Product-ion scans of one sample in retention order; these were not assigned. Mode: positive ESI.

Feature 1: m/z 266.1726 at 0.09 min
     mass   rel_int
  59.0551        22
 121.0310        19
 145.0559        26
 149.0216       281
 150.0262       295
 165.0055        68
 192.0690        20
 224.1040        32
 249.1690        42
 266.1710       999

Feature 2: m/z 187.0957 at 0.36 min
     mass   rel_int
  55.0556       385
  59.0502        56
  83.0485       237
 101.0579       279
 111.0421       334
 123.0773        13
 129.0521       132
 141.0880        32
 169.0825        48
 187.0924       999

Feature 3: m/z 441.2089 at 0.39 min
     mass   rel_int
 112.8954       113
 136.9397        23
 260.9268        15
 276.9010       142
 277.1013       118
 300.9467        16
 309.0500        29
 359.1039        27
 383.1662        17
 441.2086       999

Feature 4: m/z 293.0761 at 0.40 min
     mass   rel_int
 112.8957       999
 136.9402       155
 194.8981        13
 210.8724        22
 218.9420        18
 293.0765       563

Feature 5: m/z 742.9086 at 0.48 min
     mass   rel_int
 176.8712       186
 300.9459       291
 316.9177       387
 464.9799       276
 480.9234       299
 562.9257       551
 578.9045       262
 645.0005       241
 682.8009       248
 742.9089       999

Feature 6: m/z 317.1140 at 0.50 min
     mass   rel_int
 136.9394       999
 160.9003        16
 196.9515        31
 213.1077        14
 218.9421       456
 234.9163       143
 256.9645        15
 257.1331        25
 299.1377        39
 317.1145       731

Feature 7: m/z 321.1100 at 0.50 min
     mass   rel_int
 140.9381        45
 160.8972        44
 176.8725        38
 222.9872        35
 239.1034        85
 258.8760        37
 276.9055        53
 286.1707        39
 303.1957        70
 321.1099       999

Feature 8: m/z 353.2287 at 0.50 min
     mass   rel_int
 112.8943        45
 172.9063        61
 271.0511        70
 271.0924        41
 271.1415        20
 293.0679        25
 293.0797        31
 293.1773        21
 335.2184        78
 353.2287       999

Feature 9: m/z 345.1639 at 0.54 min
     mass   rel_int
 104.9928        39
 136.9742        60
 178.8713        23
 180.9724        50
 258.9353        22
 262.9789       152
 300.9804        24
 328.0831        19
 329.0069        38
 345.1670       999

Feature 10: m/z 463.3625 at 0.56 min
     mass   rel_int
  88.0775         7
  88.1139       717
 376.2597       115
 463.3634       999

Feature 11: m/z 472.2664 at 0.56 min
     mass   rel_int
  86.0976       606
  97.0769        46
 263.2361        47
 398.2444        75
 414.2142       154
 437.3268        79
 455.2335        24
 455.3316        44
 455.3480        24
 472.2714       999

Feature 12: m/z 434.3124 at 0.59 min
     mass   rel_int
  59.0631       169
 119.0861        42
 120.0889        27
 135.0799        15
 283.1424        14
 374.2410        14
 376.2601        29
 389.1830        16
 417.2162       109
 434.3123       999

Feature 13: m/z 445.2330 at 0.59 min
     mass   rel_int
  59.0633       501
 157.0996        16
 194.1176        59
 201.1604        21
 224.1064        17
 253.1927        55
 271.2053       128
 409.3110        25
 427.2864        16
 445.2316       999

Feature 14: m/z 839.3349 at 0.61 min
     mass   rel_int
 376.2604        92
 425.1340       288
 453.1647       999
 463.3621       192
 464.3657       222
 839.3395        67

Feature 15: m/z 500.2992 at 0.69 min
     mass   rel_int
  86.0974       271
 223.1676        25
 331.1288        40
 387.1894        35
 411.3231        34
 429.3331        99
 447.3468       113
 465.3548       114
 483.3616        77
 500.2986       999

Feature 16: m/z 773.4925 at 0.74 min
     mass   rel_int
 331.1281        32
 387.1923       104
 398.2402       999
 773.4909       514

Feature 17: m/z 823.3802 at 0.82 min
     mass   rel_int
 409.1723       273
 432.2024        11
 435.7831        17
 437.1919       999
 823.3782       695

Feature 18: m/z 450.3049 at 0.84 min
     mass   rel_int
  59.0626        63
 349.0941        30
 394.0840        39
 405.1563        43
 409.1740       999
 432.3207        24
 432.3559        31
 433.1764        30
 433.2557        54
 450.3051       431

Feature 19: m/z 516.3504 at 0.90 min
     mass   rel_int
  88.0767        41
  88.1130       442
 119.0876        19
 184.0759        34
 410.1788        91
 474.1483       164
 481.2892        30
 499.3503        43
 499.3675        32
 516.3517       999

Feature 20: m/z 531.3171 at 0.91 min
     mass   rel_int
  59.0630        93
 307.2082        11
 387.1939        21
 429.1362        18
 471.2142        11
 478.3763         9
 489.1232        42
 529.6185        10
 529.6484        12
 531.3202       999

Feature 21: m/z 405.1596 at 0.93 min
     mass   rel_int
 175.0144       143
 176.0192        43
 278.9909        92
 288.2007        37
 293.0330       191
 331.1275        90
 332.1332       199
 349.0977       999
 388.1978       404
 405.1595       471

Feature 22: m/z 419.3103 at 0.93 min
     mass   rel_int
 149.0232       197
 239.1313       999
 257.1424       705
 275.1565       114
 299.1526       355
 299.1863       239
 317.1596       251
 401.2108       115
 401.3035       125
 419.3132       765

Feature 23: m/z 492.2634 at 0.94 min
     mass   rel_int
  88.1130       493
 184.0723       161
 251.0462       100
 307.1096       143
 363.1696       347
 419.2355       142
 474.2975        59
 474.3592        79
 475.2977       315
 492.2612       999

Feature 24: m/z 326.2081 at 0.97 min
     mass   rel_int
  98.9841        58
 155.0336        41
 173.1324        44
 194.1520        46
 245.1495       117
 277.1761        55
 291.1915        71
 309.2083       215
 309.2253        58
 326.2095       999

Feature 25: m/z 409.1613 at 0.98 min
     mass   rel_int
  59.0690        12
 116.0624         9
 268.2636        11
 308.1951        25
 345.1838        12
 349.2389        12
 349.2767        22
 374.2401        42
 392.2515        94
 409.1653       999

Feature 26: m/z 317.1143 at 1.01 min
     mass   rel_int
 196.9495        41
 246.2299        39
 254.2561        76
 256.9626       106
 268.1973        27
 274.9731        41
 282.2496       217
 300.2277        43
 300.2604       197
 317.1148       999

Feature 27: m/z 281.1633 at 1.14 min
     mass   rel_int
 121.0278        42
 122.0310        44
 123.0342        40
 149.0230       574
 150.0261       878
 151.0277       999
 206.0873        46
 207.0916       104
 245.2253        39
 281.1639        90

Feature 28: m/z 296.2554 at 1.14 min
     mass   rel_int
  57.0727        48
 149.0226       980
 150.0269        46
 166.0056        39
 184.0206        28
 205.0859       141
 240.0817        32
 279.1567       220
 279.2263        27
 296.2558       999

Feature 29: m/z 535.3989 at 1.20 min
     mass   rel_int
 307.1143        40
 311.2440        29
 339.2499       233
 363.1727        32
 414.9493        27
 419.2285        31
 475.2929       127
 476.2416        48
 517.3826        57
 535.3944       999

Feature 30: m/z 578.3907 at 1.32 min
     mass   rel_int
 104.1069        26
 184.0736       118
 502.3293        60
 518.6834        21
 520.3395       999
 578.3928       108

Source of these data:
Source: Homo sapiens
Study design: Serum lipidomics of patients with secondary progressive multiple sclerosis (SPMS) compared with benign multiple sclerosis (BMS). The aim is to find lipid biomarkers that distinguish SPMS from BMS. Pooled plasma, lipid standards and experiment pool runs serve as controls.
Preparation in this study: Serum lipid extraction.
Sample: material: serum; clinical group: benign multiple sclerosis; method: LC-QTOF positive mode
Data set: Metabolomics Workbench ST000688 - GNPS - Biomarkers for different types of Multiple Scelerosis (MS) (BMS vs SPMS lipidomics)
